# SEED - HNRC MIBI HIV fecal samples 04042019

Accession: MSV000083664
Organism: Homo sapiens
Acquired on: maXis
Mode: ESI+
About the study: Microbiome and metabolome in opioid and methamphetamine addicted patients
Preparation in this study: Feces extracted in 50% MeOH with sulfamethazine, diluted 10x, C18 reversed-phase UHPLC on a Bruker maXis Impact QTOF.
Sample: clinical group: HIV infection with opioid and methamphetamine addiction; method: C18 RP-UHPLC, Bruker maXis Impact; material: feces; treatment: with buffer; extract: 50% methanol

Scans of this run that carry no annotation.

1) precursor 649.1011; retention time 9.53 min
OTHER PEAKS [0-10%]: 391.2255,410.2614,587.5472,588.5555,647.4645
MAIN PEAKS [10-100%]: 649.0989

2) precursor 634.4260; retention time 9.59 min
OTHER PEAKS [0-10%]: 184.8892,206.8951,408.2635,631.4136,632.3969,632.4567
MAIN PEAKS [10-100%]: 631.4531,634.4240

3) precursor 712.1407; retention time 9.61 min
OTHER PEAKS [0-10%]: 80.9460,133.0849,184.8884,256.8196,337.2579,355.2603,430.2867,588.5475
MAIN PEAKS [10-100%]: 709.1615,712.1391

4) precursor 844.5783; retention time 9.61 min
OTHER PEAKS [0-10%]: 117.0887,216.9254,563.3792,621.4233,622.4163
MAIN PEAKS [10-100%]: 844.5790

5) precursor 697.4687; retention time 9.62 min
OTHER PEAKS [0-10%]: 80.9486,177.1137,215.1808,233.1771,242.8449,243.1730,340.2726,415.3068,505.3323
MAIN PEAKS [10-100%]: 321.2379,414.3031,695.5238,697.4670

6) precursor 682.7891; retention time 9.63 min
OTHER PEAKS [0-10%]: 538.5147
MAIN PEAKS [10-100%]: 679.4559,682.7891

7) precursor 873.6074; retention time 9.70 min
OTHER PEAKS [0-10%]: 140.0680,215.1475,342.7723,389.2528,447.2950,621.4149,679.4666,795.5359,853.5843
MAIN PEAKS [10-100%]: 873.6038

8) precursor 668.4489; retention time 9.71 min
OTHER PEAKS [0-10%]: 80.9482,149.1278,157.1049,184.8905,221.1158,359.0284,645.4031,666.4532
MAIN PEAKS [10-100%]: 668.4457

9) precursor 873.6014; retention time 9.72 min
OTHER PEAKS [0-10%]: 99.0800,117.0920,133.0816,186.1235,342.7760,447.2964,505.3320,563.3735,621.4205,679.4642,737.4955,795.5500,796.5419
MAIN PEAKS [10-100%]: 873.6025

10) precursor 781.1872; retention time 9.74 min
OTHER PEAKS [0-10%]: 223.0632,266.9983,281.0501,282.0523,283.0487,299.0618,301.0602,342.0191,343.0151,356.0715,358.0727,360.0330,372.1056,373.1035,430.0919,431.0818,432.0798,745.0730,760.8479
MAIN PEAKS [10-100%]: 355.0739,357.0684,781.1872

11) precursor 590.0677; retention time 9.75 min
OTHER PEAKS [0-10%]: 184.8887,198.8666,242.8518
MAIN PEAKS [10-100%]: 587.5496,588.5541,590.0655

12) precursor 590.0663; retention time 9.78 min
OTHER PEAKS [0-10%]: 80.9491,82.9444,138.9053,184.8893
MAIN PEAKS [10-100%]: 587.5487,588.5562,590.0679

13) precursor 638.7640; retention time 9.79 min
OTHER PEAKS [0-10%]: 80.9467,99.0789,138.9056,145.0580,196.8656,216.9165,237.2223,281.0511,284.8167,395.2524,619.4042,635.4122
MAIN PEAKS [10-100%]: 638.7623

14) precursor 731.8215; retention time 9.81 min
OTHER PEAKS [0-10%]: 342.7764,400.7344,454.2905,607.4070,621.4125
MAIN PEAKS [10-100%]: 414.2982,731.8199

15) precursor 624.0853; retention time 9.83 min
OTHER PEAKS [0-10%]: 393.9719,475.9948,477.9900,558.0187,624.0851
MAIN PEAKS [10-100%]: 540.0063,622.0292

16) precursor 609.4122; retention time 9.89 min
OTHER PEAKS [0-10%]: 117.0909,216.9231,331.2145,355.0692,447.2944
MAIN PEAKS [10-100%]: 609.4108

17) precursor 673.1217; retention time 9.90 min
OTHER PEAKS [0-10%]: 80.9474,108.0867,117.0915,158.9635,175.1317,184.8873,254.8260,317.2047,388.2501,446.2836,447.2959,563.3747,633.5214,669.4146,671.4338
MAIN PEAKS [10-100%]: 670.4200,673.1195

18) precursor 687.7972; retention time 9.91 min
OTHER PEAKS [0-10%]: 87.0435,184.8896,216.9195,284.8164,380.2453,430.3002,491.3175,655.4626,658.4412,685.4259
MAIN PEAKS [10-100%]: 687.7969

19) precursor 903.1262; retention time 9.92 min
OTHER PEAKS [0-10%]: 233.1743,447.2970,505.3347,621.4180,679.4624,734.5231,737.5186,795.5611,796.5541
MAIN PEAKS [10-100%]: 903.1254

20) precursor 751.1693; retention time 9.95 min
OTHER PEAKS [0-10%]: 150.0980,216.9214,342.7744,505.3209,721.8406
MAIN PEAKS [10-100%]: 751.1667

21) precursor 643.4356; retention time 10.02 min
OTHER PEAKS [0-10%]: 80.9477,138.9055,184.8885,237.0804,242.8487,342.7711,389.2498,554.3754,641.4128
MAIN PEAKS [10-100%]: 643.4356

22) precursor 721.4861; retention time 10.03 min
OTHER PEAKS [0-10%]: 80.9483,117.0953,175.1353,184.8885,356.0807,432.2672,461.2949,718.9654,719.6024,719.9718
MAIN PEAKS [10-100%]: 721.4833

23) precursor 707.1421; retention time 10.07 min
OTHER PEAKS [0-10%]: 80.9475,89.0585,117.0880,216.9176,447.2911,471.3399,472.3440,679.4888,703.4713,704.4608
MAIN PEAKS [10-100%]: 707.1423

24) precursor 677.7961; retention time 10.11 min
OTHER PEAKS [0-10%]: 284.8129,366.2292,471.3545,621.4163,674.9354,675.2127,675.4623,675.5164,675.6877
MAIN PEAKS [10-100%]: 677.7906

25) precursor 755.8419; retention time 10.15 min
OTHER PEAKS [0-10%]: 117.0905,206.8937,226.9483,471.3413,753.4963
MAIN PEAKS [10-100%]: 755.8420

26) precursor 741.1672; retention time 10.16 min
OTHER PEAKS [0-10%]: 117.0918
MAIN PEAKS [10-100%]: 741.1641

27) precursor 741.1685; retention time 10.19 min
OTHER PEAKS [0-10%]: 132.9884,216.9211
MAIN PEAKS [10-100%]: 741.1649

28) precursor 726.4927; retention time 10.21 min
OTHER PEAKS [0-10%]: 184.8883,216.9227,371.2343,497.3154,723.4948
MAIN PEAKS [10-100%]: 726.4893

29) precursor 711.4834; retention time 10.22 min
OTHER PEAKS [0-10%]: 158.0823,215.1789,264.8508,300.8051,339.2716,342.7784,415.3076,709.1319
MAIN PEAKS [10-100%]: 216.9234,414.3026,711.4817

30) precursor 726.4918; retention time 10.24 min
OTHER PEAKS [0-10%]: 177.1110,216.9225,468.2935,527.3568,685.4333,723.4894
MAIN PEAKS [10-100%]: 726.4895

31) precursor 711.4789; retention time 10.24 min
OTHER PEAKS [0-10%]: 95.0886,117.0895,158.0799,175.1512,218.9218,485.3534,708.1650,709.1594
MAIN PEAKS [10-100%]: 414.2986,711.4803

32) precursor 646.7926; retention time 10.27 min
MAIN PEAKS [10-100%]: 80.9468,175.1335,216.9187,284.8169,409.2627,438.2868,447.2942,505.3359,561.3711,563.3923,587.5472,592.5355,621.4184

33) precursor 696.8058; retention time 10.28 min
OTHER PEAKS [0-10%]: 80.9464,132.9866,157.1222,196.8666,206.8935,216.9236,342.7645,355.0822,416.3143,424.2742,477.2995,496.3214,694.5305
MAIN PEAKS [10-100%]: 696.8048

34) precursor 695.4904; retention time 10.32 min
MAIN PEAKS [10-100%]: 184.8910,198.8627,216.9221,255.1587,621.4154,635.1644,648.4356,692.4710,692.5367,693.4470

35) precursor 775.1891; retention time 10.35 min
OTHER PEAKS [0-10%]: 216.9247,226.9528,242.8535,355.0648,356.0711,371.0927,408.7612
MAIN PEAKS [10-100%]: 775.1898

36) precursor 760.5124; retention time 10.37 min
OTHER PEAKS [0-10%]: 90.9734,175.1347,216.9247,256.8237,699.4936,715.2213,759.0004
MAIN PEAKS [10-100%]: 757.4688,758.4708,760.5142

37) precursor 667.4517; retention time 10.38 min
OTHER PEAKS [0-10%]: 157.1248,380.2408,438.7933
MAIN PEAKS [10-100%]: 667.4532

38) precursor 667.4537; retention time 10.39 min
OTHER PEAKS [0-10%]: 90.9746,95.0870,184.8896,216.9185,218.9254,226.9534,331.2092,409.2593,447.2943,563.3817
MAIN PEAKS [10-100%]: 667.4528

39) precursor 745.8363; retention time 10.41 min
OTHER PEAKS [0-10%]: 80.9479,216.9223,218.9208,419.2567,467.3094,703.5260,743.4614
MAIN PEAKS [10-100%]: 745.8394

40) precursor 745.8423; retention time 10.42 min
OTHER PEAKS [0-10%]: 184.8900,208.8918,703.5186
MAIN PEAKS [10-100%]: 745.8356

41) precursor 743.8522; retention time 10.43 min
MAIN PEAKS [10-100%]: 157.1192,216.9211,542.3768

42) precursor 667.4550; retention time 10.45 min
OTHER PEAKS [0-10%]: 80.9474,206.8945,216.9214,218.9126,380.2490,409.2716,438.2918,447.2931,496.3307,505.3310,525.3529,621.4171,665.4229
MAIN PEAKS [10-100%]: 667.4526

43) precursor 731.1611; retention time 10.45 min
OTHER PEAKS [0-10%]: 206.8950,216.9238,496.3275,699.4890,728.9921,729.4878
MAIN PEAKS [10-100%]: 731.1637

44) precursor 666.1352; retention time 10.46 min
MAIN PEAKS [10-100%]: 80.9471,158.9599,175.1328,184.8939,216.9228,226.9494,351.2241,409.2762,438.2909,447.2907,467.3054,467.8076,496.3233,621.4183,663.4531

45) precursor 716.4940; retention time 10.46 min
OTHER PEAKS [0-10%]: 90.9767,206.8928,216.9214,226.9495,256.8196,281.0425,355.0659,355.0909,361.2319,505.3378,693.4509,713.5190,714.7198,714.9665
MAIN PEAKS [10-100%]: 713.4462,714.4538,716.4876

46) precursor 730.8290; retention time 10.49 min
OTHER PEAKS [0-10%]: 499.3698,700.5066,728.9786,729.2310
MAIN PEAKS [10-100%]: 699.4984,730.8274

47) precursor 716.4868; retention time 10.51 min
OTHER PEAKS [0-10%]: 216.9201,218.9197,341.0170,355.0719,709.4713,714.9833
MAIN PEAKS [10-100%]: 713.4468,713.5411,714.4509,714.5366,716.4854

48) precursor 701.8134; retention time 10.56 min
OTHER PEAKS [0-10%]: 158.9639,216.9204,223.0691,297.0820,299.0602,355.0731,429.0910,547.3687,665.4528,699.4977
MAIN PEAKS [10-100%]: 701.8107

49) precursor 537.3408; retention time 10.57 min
OTHER PEAKS [0-10%]: 80.9483,90.9778,216.9201,264.2675,283.2824,299.3043,363.7881
MAIN PEAKS [10-100%]: 282.2809,537.3399

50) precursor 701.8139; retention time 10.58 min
OTHER PEAKS [0-10%]: 158.9655,216.9239,225.0382,226.9487,299.0641,355.0662,356.0695,371.1019,373.2322,429.0837,430.0905,491.3174,607.4037,682.1958
MAIN PEAKS [10-100%]: 701.8120

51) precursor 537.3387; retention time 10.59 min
OTHER PEAKS [0-10%]: 80.9494,184.8881,216.9220,264.2685,281.2972,283.2825,311.2922,363.7965,453.7809
MAIN PEAKS [10-100%]: 282.2784,299.3096,537.3392

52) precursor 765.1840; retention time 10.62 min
OTHER PEAKS [0-10%]: 218.9233,264.8506,351.2171,762.9979,763.4938
MAIN PEAKS [10-100%]: 216.9239,226.9542,765.1836

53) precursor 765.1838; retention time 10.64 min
OTHER PEAKS [0-10%]: 216.9222,218.9208,226.9491,374.2129,468.3005,639.5070,737.5009
MAIN PEAKS [10-100%]: 765.1837

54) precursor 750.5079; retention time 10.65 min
OTHER PEAKS [0-10%]: 158.9645,206.8925,216.9224,218.9178,226.9502,446.2894
MAIN PEAKS [10-100%]: 750.5089

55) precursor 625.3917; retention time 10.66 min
OTHER PEAKS [0-10%]: 393.9713,413.9742,455.9887,475.9963,477.9884,541.0093,558.0145
MAIN PEAKS [10-100%]: 540.0062,622.0284,623.0314,625.3911

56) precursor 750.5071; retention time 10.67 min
OTHER PEAKS [0-10%]: 80.9480,90.9758,216.9254,218.9193,226.9516,233.1801,242.8502
MAIN PEAKS [10-100%]: 750.5096

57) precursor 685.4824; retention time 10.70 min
MAIN PEAKS [10-100%]: 80.9480,158.9626,216.9212,226.9503,380.2471,682.4512

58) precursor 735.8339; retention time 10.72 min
OTHER PEAKS [0-10%]: 158.9628,172.1093,216.9257,409.2578,496.3293,669.4081
MAIN PEAKS [10-100%]: 226.9535,735.8319

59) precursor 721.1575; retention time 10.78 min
OTHER PEAKS [0-10%]: 80.9468,216.9259,226.9515,402.2583,448.3008,675.4955,718.7156,718.9502,719.2278,719.4800
MAIN PEAKS [10-100%]: 721.1548

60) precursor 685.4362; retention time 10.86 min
MAIN PEAKS [10-100%]: 685.4357

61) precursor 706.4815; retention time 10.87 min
OTHER PEAKS [0-10%]: 200.9519,216.9193,226.9529,380.2427,438.7820,439.2004,467.3150,467.8090,495.2690,496.2671,525.3494,551.3276,552.3276,607.3888,608.3982,622.4277,632.4285,663.4486,679.4604
MAIN PEAKS [10-100%]: 706.4810

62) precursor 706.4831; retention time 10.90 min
OTHER PEAKS [0-10%]: 158.9634,216.9214,226.9532,291.2201,342.2151,389.2459,438.2834,447.2966,467.3106,495.2638,496.2679,551.3332,552.3290,607.3889,608.3882,663.4676,664.4635
MAIN PEAKS [10-100%]: 706.4807

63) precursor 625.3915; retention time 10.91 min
OTHER PEAKS [0-10%]: 351.9594,393.9720,455.9857,475.9979,477.9889,541.0027,558.0144
MAIN PEAKS [10-100%]: 540.0010,622.0286,623.0342,625.3911
